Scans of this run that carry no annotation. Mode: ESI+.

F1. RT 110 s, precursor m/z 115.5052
| m/z | rel. int. |
|---|---|
| 50.196 | 10 |
| 88.953 | 84 |
| 93.506 | 100 |
| 106.961 | 100 |
| 110.975 | 73 |

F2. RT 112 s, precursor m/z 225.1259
| m/z | rel. int. |
|---|---|
| 89.970 | 24 |
| 101.950 | 44 |
| 103.054 | 20 |
| 116.936 | 20 |
| 118.934 | 27 |
| 120.955 | 27 |
| 126.057 | 54 |
| 128.907 | 26 |
| 132.072 | 45 |
| 132.926 | 22 |
| 134.091 | 22 |
| 134.941 | 30 |
| 139.074 | 21 |
| 140.959 | 20 |
| 146.083 | 22 |
| 152.951 | 20 |
| 158.967 | 21 |
| 159.970 | 22 |
| 161.108 | 100 |
| 163.966 | 22 |
| 164.929 | 27 |
| 168.979 | 35 |
| 169.943 | 22 |
| 170.966 | 35 |
| 173.925 | 26 |
| 182.982 | 28 |
| 187.064 | 25 |
| 221.933 | 27 |

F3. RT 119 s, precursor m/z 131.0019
| m/z | rel. int. |
|---|---|
| 116.929 | 100 |

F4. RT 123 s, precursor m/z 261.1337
| m/z | rel. int. |
|---|---|
| 97.961 | 29 |
| 103.056 | 27 |
| 106.963 | 64 |
| 107.960 | 29 |
| 115.972 | 43 |
| 124.973 | 69 |
| 133.980 | 83 |
| 134.939 | 35 |
| 142.985 | 55 |
| 162.012 | 25 |
| 163.964 | 29 |
| 164.927 | 26 |
| 168.925 | 25 |
| 168.958 | 25 |
| 174.966 | 29 |
| 178.937 | 25 |
| 183.012 | 31 |
| 194.909 | 29 |
| 198.934 | 50 |
| 201.930 | 27 |
| 212.919 | 25 |
| 218.937 | 53 |
| 228.928 | 25 |
| 230.935 | 42 |
| 232.969 | 29 |
| 234.957 | 36 |
| 236.947 | 100 |
| 254.964 | 34 |

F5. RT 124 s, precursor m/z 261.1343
| m/z | rel. int. |
|---|---|
| 101.953 | 28 |
| 106.964 | 30 |
| 124.974 | 27 |
| 126.971 | 32 |
| 133.981 | 73 |
| 142.068 | 27 |
| 142.986 | 50 |
| 154.931 | 28 |
| 155.953 | 29 |
| 156.977 | 26 |
| 163.962 | 29 |
| 181.990 | 26 |
| 196.947 | 30 |
| 199.092 | 26 |
| 200.929 | 67 |
| 204.896 | 28 |
| 206.945 | 25 |
| 207.044 | 26 |
| 214.915 | 29 |
| 218.938 | 48 |
| 225.946 | 34 |
| 229.929 | 26 |
| 230.926 | 29 |
| 234.990 | 27 |
| 236.948 | 100 |
| 239.940 | 30 |
| 240.921 | 28 |
| 254.956 | 39 |

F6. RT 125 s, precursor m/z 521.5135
| m/z | rel. int. |
|---|---|
| 307.888 | 62 |
| 387.063 | 55 |
| 395.440 | 60 |
| 404.811 | 56 |
| 408.829 | 49 |
| 409.872 | 56 |
| 415.982 | 50 |
| 416.856 | 49 |
| 417.128 | 55 |
| 422.326 | 59 |
| 423.808 | 52 |
| 430.864 | 74 |
| 433.988 | 62 |
| 434.852 | 61 |
| 436.846 | 53 |
| 439.841 | 58 |
| 441.830 | 52 |
| 442.491 | 100 |
| 450.173 | 55 |
| 451.487 | 54 |
| 453.498 | 56 |
| 459.152 | 57 |
| 460.830 | 60 |
| 473.316 | 51 |
| 481.491 | 53 |
| 507.493 | 49 |
| 507.524 | 53 |
| 507.991 | 52 |

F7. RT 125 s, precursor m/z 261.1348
| m/z | rel. int. |
|---|---|
| 88.957 | 51 |
| 97.958 | 36 |
| 98.958 | 34 |
| 100.082 | 32 |
| 116.973 | 34 |
| 124.977 | 34 |
| 133.979 | 69 |
| 144.001 | 33 |
| 144.998 | 43 |
| 145.030 | 35 |
| 145.064 | 31 |
| 146.060 | 36 |
| 154.947 | 32 |
| 162.005 | 30 |
| 183.953 | 32 |
| 191.924 | 32 |
| 194.891 | 35 |
| 198.930 | 32 |
| 200.927 | 47 |
| 201.929 | 31 |
| 202.938 | 29 |
| 207.884 | 35 |
| 219.938 | 53 |
| 230.927 | 62 |
| 234.950 | 67 |
| 235.961 | 33 |
| 236.951 | 100 |
| 254.883 | 31 |

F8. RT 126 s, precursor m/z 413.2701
| m/z | rel. int. |
|---|---|
| 156.035 | 39 |
| 181.046 | 39 |
| 187.991 | 52 |
| 189.046 | 42 |
| 201.086 | 47 |
| 261.905 | 51 |
| 267.164 | 45 |
| 274.902 | 92 |
| 280.068 | 42 |
| 283.111 | 41 |
| 294.901 | 42 |
| 307.902 | 45 |
| 308.349 | 43 |
| 310.918 | 53 |
| 313.046 | 45 |
| 316.852 | 100 |
| 320.894 | 43 |
| 327.881 | 48 |
| 332.879 | 73 |
| 334.871 | 92 |
| 338.890 | 54 |
| 350.879 | 52 |
| 352.873 | 71 |
| 357.373 | 41 |
| 370.889 | 46 |
| 373.876 | 40 |
| 379.911 | 45 |
| 403.854 | 52 |

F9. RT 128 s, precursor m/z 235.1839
| m/z | rel. int. |
|---|---|
| 100.934 | 52 |
| 116.951 | 85 |
| 138.928 | 53 |
| 150.912 | 81 |
| 154.956 | 69 |
| 164.932 | 56 |
| 165.907 | 61 |
| 176.903 | 82 |
| 176.970 | 52 |
| 177.921 | 53 |
| 180.922 | 52 |
| 182.922 | 85 |
| 182.985 | 52 |
| 195.918 | 57 |
| 196.938 | 52 |
| 198.929 | 58 |
| 199.936 | 58 |
| 200.929 | 59 |
| 208.930 | 51 |
| 210.019 | 60 |
| 216.934 | 100 |
| 218.057 | 57 |
| 218.119 | 62 |
| 218.941 | 100 |
| 221.924 | 70 |
| 222.949 | 63 |
| 225.990 | 57 |
| 232.960 | 56 |

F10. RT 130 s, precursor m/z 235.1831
| m/z | rel. int. |
|---|---|
| 96.927 | 23 |
| 100.954 | 19 |
| 100.990 | 25 |
| 116.914 | 20 |
| 130.937 | 27 |
| 135.057 | 23 |
| 155.923 | 23 |
| 160.913 | 23 |
| 163.112 | 22 |
| 164.932 | 22 |
| 165.904 | 21 |
| 166.022 | 23 |
| 168.925 | 24 |
| 173.933 | 25 |
| 182.920 | 43 |
| 186.933 | 26 |
| 191.941 | 34 |
| 192.961 | 31 |
| 193.959 | 30 |
| 198.928 | 20 |
| 200.929 | 100 |
| 205.932 | 27 |
| 207.904 | 22 |
| 214.953 | 24 |
| 216.930 | 44 |
| 218.935 | 22 |
| 223.945 | 33 |
| 232.920 | 30 |

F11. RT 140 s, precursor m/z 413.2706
| m/z | rel. int. |
|---|---|
| 105.074 | 56 |
| 177.166 | 63 |
| 215.064 | 53 |
| 251.908 | 57 |
| 256.890 | 67 |
| 282.906 | 69 |
| 286.254 | 62 |
| 297.896 | 58 |
| 301.900 | 61 |
| 306.325 | 57 |
| 316.848 | 57 |
| 318.872 | 59 |
| 320.823 | 60 |
| 320.902 | 100 |
| 321.882 | 56 |
| 327.905 | 53 |
| 332.030 | 53 |
| 334.861 | 74 |
| 338.908 | 53 |
| 348.899 | 61 |
| 350.880 | 61 |
| 352.876 | 71 |
| 352.936 | 61 |
| 368.893 | 63 |
| 378.361 | 54 |
| 388.848 | 54 |
| 395.353 | 63 |
| 397.889 | 54 |

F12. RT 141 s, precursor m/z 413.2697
| m/z | rel. int. |
|---|---|
| 221.924 | 28 |
| 227.911 | 25 |
| 235.879 | 25 |
| 256.888 | 32 |
| 275.848 | 24 |
| 279.938 | 24 |
| 282.866 | 24 |
| 293.358 | 27 |
| 297.906 | 26 |
| 298.923 | 28 |
| 302.895 | 35 |
| 310.919 | 24 |
| 311.920 | 26 |
| 314.861 | 32 |
| 315.848 | 38 |
| 318.862 | 45 |
| 328.396 | 25 |
| 331.230 | 25 |
| 332.919 | 26 |
| 334.857 | 33 |
| 340.853 | 24 |
| 341.253 | 25 |
| 348.876 | 24 |
| 349.862 | 30 |
| 352.880 | 26 |
| 353.875 | 36 |
| 370.888 | 100 |
| 371.887 | 53 |

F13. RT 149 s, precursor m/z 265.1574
| m/z | rel. int. |
|---|---|
| 93.068 | 20 |
| 103.054 | 93 |
| 120.080 | 100 |
| 123.081 | 20 |
| 135.944 | 20 |
| 146.060 | 26 |
| 152.954 | 25 |
| 156.102 | 23 |
| 161.960 | 23 |
| 162.945 | 28 |
| 168.930 | 29 |
| 170.964 | 20 |
| 174.892 | 24 |
| 176.896 | 26 |
| 185.909 | 23 |
| 189.057 | 28 |
| 194.922 | 21 |
| 195.924 | 26 |
| 196.914 | 23 |
| 200.930 | 30 |
| 200.938 | 21 |
| 226.930 | 22 |
| 227.881 | 23 |
| 230.931 | 58 |
| 232.960 | 25 |
| 234.956 | 60 |
| 252.901 | 22 |
| 253.924 | 21 |

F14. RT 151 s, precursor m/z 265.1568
| m/z | rel. int. |
|---|---|
| 97.039 | 22 |
| 102.994 | 29 |
| 103.054 | 30 |
| 116.932 | 22 |
| 120.080 | 100 |
| 121.085 | 20 |
| 134.944 | 43 |
| 135.940 | 20 |
| 149.043 | 24 |
| 162.087 | 24 |
| 163.069 | 24 |
| 165.106 | 23 |
| 165.907 | 27 |
| 176.898 | 26 |
| 183.117 | 21 |
| 187.089 | 25 |
| 190.900 | 25 |
| 194.902 | 23 |
| 212.924 | 23 |
| 213.922 | 25 |
| 216.916 | 22 |
| 218.896 | 20 |
| 218.975 | 22 |
| 219.939 | 28 |
| 220.950 | 24 |
| 226.984 | 21 |
| 236.947 | 21 |
| 242.927 | 21 |

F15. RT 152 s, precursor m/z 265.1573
| m/z | rel. int. |
|---|---|
| 91.053 | 27 |
| 92.954 | 30 |
| 105.992 | 27 |
| 115.965 | 27 |
| 116.936 | 25 |
| 120.082 | 100 |
| 121.091 | 23 |
| 123.968 | 27 |
| 134.916 | 25 |
| 134.942 | 24 |
| 157.051 | 24 |
| 165.105 | 23 |
| 168.927 | 23 |
| 176.901 | 27 |
| 179.123 | 23 |
| 180.934 | 27 |
| 182.896 | 31 |
| 185.947 | 28 |
| 200.936 | 29 |
| 201.919 | 30 |
| 214.927 | 27 |
| 218.934 | 25 |
| 228.928 | 23 |
| 229.106 | 25 |
| 234.956 | 29 |
| 236.951 | 60 |
| 239.946 | 28 |
| 248.938 | 23 |

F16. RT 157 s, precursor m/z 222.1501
| m/z | rel. int. |
|---|---|
| 93.935 | 23 |
| 94.005 | 22 |
| 101.062 | 18 |
| 101.949 | 23 |
| 106.067 | 27 |
| 107.078 | 21 |
| 113.965 | 23 |
| 116.932 | 54 |
| 117.928 | 18 |
| 120.956 | 23 |
| 121.956 | 20 |
| 122.099 | 64 |
| 122.947 | 21 |
| 134.944 | 100 |
| 135.944 | 23 |
| 140.035 | 30 |
| 140.963 | 38 |
| 141.959 | 19 |
| 147.091 | 22 |
| 152.039 | 24 |
| 152.954 | 56 |
| 154.961 | 28 |
| 156.939 | 27 |
| 158.965 | 22 |
| 161.070 | 25 |
| 176.935 | 22 |
| 190.925 | 22 |
| 198.907 | 22 |

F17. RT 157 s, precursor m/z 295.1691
| m/z | rel. int. |
|---|---|
| 119.054 | 27 |
| 120.066 | 28 |
| 130.997 | 28 |
| 131.083 | 36 |
| 134.942 | 49 |
| 136.030 | 26 |
| 136.077 | 100 |
| 136.921 | 26 |
| 139.076 | 26 |
| 140.918 | 26 |
| 145.080 | 27 |
| 149.109 | 38 |
| 152.954 | 50 |
| 158.928 | 27 |
| 160.991 | 25 |
| 168.000 | 26 |
| 183.904 | 26 |
| 195.111 | 29 |
| 196.002 | 26 |
| 196.096 | 40 |
| 215.885 | 30 |
| 216.916 | 33 |
| 227.092 | 27 |
| 236.922 | 27 |
| 252.964 | 30 |
| 258.918 | 27 |
| 266.134 | 28 |
| 278.908 | 33 |

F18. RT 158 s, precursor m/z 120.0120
| m/z | rel. int. |
|---|---|
| 106.071 | 46 |
| 107.073 | 44 |
| 116.933 | 100 |

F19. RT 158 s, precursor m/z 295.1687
| m/z | rel. int. |
|---|---|
| 101.951 | 21 |
| 107.053 | 22 |
| 119.052 | 22 |
| 134.941 | 25 |
| 134.999 | 21 |
| 136.078 | 100 |
| 137.080 | 21 |
| 145.061 | 23 |
| 149.109 | 34 |
| 160.043 | 24 |
| 163.155 | 22 |
| 180.923 | 23 |
| 184.874 | 22 |
| 192.896 | 25 |
| 194.907 | 22 |
| 199.028 | 34 |
| 202.930 | 22 |
| 216.892 | 22 |
| 223.885 | 24 |
| 225.897 | 23 |
| 234.085 | 21 |
| 243.908 | 26 |
| 252.012 | 25 |
| 260.896 | 31 |
| 260.920 | 21 |
| 262.910 | 23 |
| 276.902 | 23 |
| 278.909 | 24 |

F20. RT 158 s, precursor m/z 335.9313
| m/z | rel. int. |
|---|---|
| 118.090 | 69 |
| 144.001 | 53 |
| 161.059 | 55 |
| 168.103 | 51 |
| 194.095 | 52 |
| 222.945 | 71 |
| 237.115 | 54 |
| 242.931 | 62 |
| 245.967 | 56 |
| 255.048 | 52 |
| 258.881 | 74 |
| 260.939 | 69 |
| 269.126 | 52 |
| 271.056 | 53 |
| 271.082 | 54 |
| 276.897 | 59 |
| 277.897 | 65 |
| 282.910 | 55 |
| 289.150 | 55 |
| 294.899 | 100 |
| 296.876 | 56 |
| 299.898 | 64 |
| 300.115 | 66 |
| 300.912 | 58 |
| 301.907 | 60 |
| 303.119 | 54 |
| 312.913 | 86 |
| 313.918 | 63 |

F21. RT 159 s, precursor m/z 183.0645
| m/z | rel. int. |
|---|---|
| 88.954 | 41 |
| 101.956 | 32 |
| 106.965 | 41 |
| 115.970 | 56 |
| 116.932 | 26 |
| 118.066 | 39 |
| 119.964 | 27 |
| 122.107 | 27 |
| 123.046 | 28 |
| 124.951 | 25 |
| 124.974 | 71 |
| 124.999 | 38 |
| 126.973 | 29 |
| 133.880 | 29 |
| 133.980 | 87 |
| 134.945 | 26 |
| 140.961 | 26 |
| 142.986 | 100 |
| 143.984 | 32 |
| 144.946 | 29 |
| 148.960 | 30 |
| 152.954 | 28 |
| 158.969 | 48 |
| 163.038 | 32 |
| 163.965 | 61 |
| 170.969 | 28 |
| 171.967 | 31 |
| 176.989 | 31 |

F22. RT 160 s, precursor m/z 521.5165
| m/z | rel. int. |
|---|---|
| 147.117 | 49 |
| 167.065 | 41 |
| 203.043 | 53 |
| 271.154 | 46 |
| 300.905 | 45 |
| 307.130 | 44 |
| 368.451 | 53 |
| 375.965 | 56 |
| 385.893 | 41 |
| 404.483 | 44 |
| 416.177 | 54 |
| 417.095 | 44 |
| 425.851 | 47 |
| 426.829 | 40 |
| 430.880 | 53 |
| 433.474 | 53 |
| 438.365 | 65 |
| 447.134 | 46 |
| 449.148 | 41 |
| 451.503 | 86 |
| 454.160 | 64 |
| 463.311 | 43 |
| 468.772 | 50 |
| 475.835 | 45 |
| 480.994 | 45 |
| 498.126 | 52 |
| 498.485 | 100 |
| 507.501 | 68 |

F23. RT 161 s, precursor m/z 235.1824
| m/z | rel. int. |
|---|---|
| 99.952 | 39 |
| 108.045 | 100 |
| 109.077 | 39 |
| 123.982 | 44 |
| 138.015 | 42 |
| 146.915 | 38 |
| 149.057 | 75 |
| 149.073 | 42 |
| 150.068 | 98 |
| 152.039 | 37 |
| 158.040 | 44 |
| 162.068 | 70 |
| 170.964 | 50 |
| 171.952 | 37 |
| 175.085 | 38 |
| 177.047 | 41 |
| 178.925 | 41 |
| 182.942 | 43 |
| 183.912 | 71 |
| 183.963 | 40 |
| 198.923 | 50 |
| 200.086 | 45 |
| 200.929 | 59 |
| 201.088 | 61 |
| 216.075 | 43 |
| 218.092 | 93 |
| 218.939 | 65 |
| 222.945 | 37 |

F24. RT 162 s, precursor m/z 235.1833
| m/z | rel. int. |
|---|---|
| 99.986 | 43 |
| 108.084 | 46 |
| 124.992 | 43 |
| 132.907 | 44 |
| 133.986 | 43 |
| 142.044 | 43 |
| 146.917 | 47 |
| 150.070 | 100 |
| 150.092 | 40 |
| 151.072 | 43 |
| 160.081 | 47 |
| 161.085 | 46 |
| 161.960 | 59 |
| 162.071 | 48 |
| 168.023 | 46 |
| 168.926 | 79 |
| 173.110 | 40 |
| 176.052 | 55 |
| 178.923 | 58 |
| 182.915 | 61 |
| 195.924 | 46 |
| 198.922 | 43 |
| 199.922 | 50 |
| 200.931 | 72 |
| 208.928 | 51 |
| 218.087 | 60 |
| 218.936 | 65 |
| 222.949 | 51 |

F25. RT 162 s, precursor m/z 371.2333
| m/z | rel. int. |
|---|---|
| 97.033 | 17 |
| 101.062 | 20 |
| 109.103 | 18 |
| 111.021 | 16 |
| 133.068 | 16 |
| 141.103 | 27 |
| 142.087 | 16 |
| 151.078 | 16 |
| 152.073 | 15 |
| 157.136 | 37 |
| 158.136 | 16 |
| 187.110 | 100 |
| 188.117 | 24 |
| 197.014 | 16 |
| 202.938 | 18 |
| 237.011 | 15 |
| 240.893 | 17 |
| 252.173 | 23 |
| 264.896 | 15 |
| 289.011 | 16 |
| 294.023 | 16 |
| 300.902 | 23 |
| 308.950 | 16 |
| 317.889 | 16 |
| 336.871 | 16 |
| 344.094 | 17 |
| 354.893 | 20 |
| 355.884 | 25 |

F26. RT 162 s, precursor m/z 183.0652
| m/z | rel. int. |
|---|---|
| 97.959 | 47 |
| 97.994 | 52 |
| 98.956 | 55 |
| 101.949 | 76 |
| 106.963 | 100 |
| 113.031 | 65 |
| 116.931 | 47 |
| 117.039 | 59 |
| 117.971 | 50 |
| 118.963 | 61 |
| 120.942 | 57 |
| 122.949 | 55 |
| 124.977 | 72 |
| 125.977 | 49 |
| 126.969 | 59 |
| 133.980 | 69 |
| 136.942 | 50 |
| 138.949 | 54 |
| 142.959 | 53 |
| 142.987 | 88 |
| 145.954 | 50 |
| 146.064 | 48 |
| 149.997 | 70 |
| 152.956 | 71 |
| 158.973 | 54 |
| 171.980 | 50 |
| 174.976 | 49 |
| 176.982 | 67 |

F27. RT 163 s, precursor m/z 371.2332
| m/z | rel. int. |
|---|---|
| 101.950 | 44 |
| 112.076 | 35 |
| 130.085 | 39 |
| 136.042 | 35 |
| 141.100 | 65 |
| 179.950 | 32 |
| 187.109 | 100 |
| 211.012 | 33 |
| 214.924 | 57 |
| 221.012 | 32 |
| 221.880 | 34 |
| 225.945 | 38 |
| 232.152 | 36 |
| 240.105 | 40 |
| 240.980 | 35 |
| 246.011 | 39 |
| 251.075 | 36 |
| 263.941 | 40 |
| 272.119 | 37 |
| 276.883 | 49 |
| 283.094 | 39 |
| 291.357 | 34 |
| 294.163 | 42 |
| 300.926 | 40 |
| 315.675 | 34 |
| 326.149 | 34 |
| 336.880 | 61 |
| 341.250 | 38 |

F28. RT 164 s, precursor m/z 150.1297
| m/z | rel. int. |
|---|---|
| 91.068 | 13 |
| 97.973 | 11 |
| 100.940 | 9 |
| 107.050 | 12 |
| 107.076 | 11 |
| 116.936 | 10 |
| 117.060 | 10 |
| 118.073 | 10 |
| 120.082 | 32 |
| 121.096 | 17 |
| 122.101 | 14 |
| 129.072 | 8 |
| 134.098 | 24 |
| 134.140 | 5 |
| 134.944 | 11 |
| 135.104 | 100 |
| 135.977 | 7 |
| 136.107 | 25 |
| 143.042 | 14 |
| 148.116 | 9 |
| 150.130 | 37 |

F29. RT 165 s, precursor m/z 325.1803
| m/z | rel. int. |
|---|---|
| 107.058 | 20 |
| 125.073 | 44 |
| 136.074 | 17 |
| 138.027 | 17 |
| 155.067 | 18 |
| 157.026 | 19 |
| 159.039 | 17 |
| 165.098 | 20 |
| 174.132 | 23 |
| 175.086 | 16 |
| 180.070 | 22 |
| 184.050 | 18 |
| 191.060 | 17 |
| 195.055 | 24 |
| 203.029 | 17 |
| 204.879 | 19 |
| 207.118 | 27 |
| 215.894 | 20 |
| 225.126 | 100 |
| 230.137 | 17 |
| 230.939 | 18 |
| 264.018 | 29 |
| 266.141 | 18 |
| 272.004 | 17 |
| 279.117 | 18 |
| 288.031 | 18 |
| 289.885 | 18 |
| 293.198 | 18 |

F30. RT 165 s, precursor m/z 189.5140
| m/z | rel. int. |
|---|---|
| 97.962 | 63 |
| 103.058 | 77 |
| 103.959 | 48 |
| 104.008 | 59 |
| 108.944 | 60 |
| 125.986 | 64 |
| 127.050 | 69 |
| 130.033 | 49 |
| 130.055 | 56 |
| 132.026 | 61 |
| 133.974 | 59 |
| 134.947 | 100 |
| 144.106 | 61 |
| 145.046 | 46 |
| 146.064 | 47 |
| 152.950 | 96 |
| 153.054 | 53 |
| 153.074 | 56 |
| 154.985 | 51 |
| 159.029 | 57 |
| 159.970 | 46 |
| 161.052 | 60 |
| 161.964 | 66 |
| 162.059 | 45 |
| 168.049 | 56 |
| 170.965 | 61 |
| 177.041 | 51 |
| 186.942 | 50 |
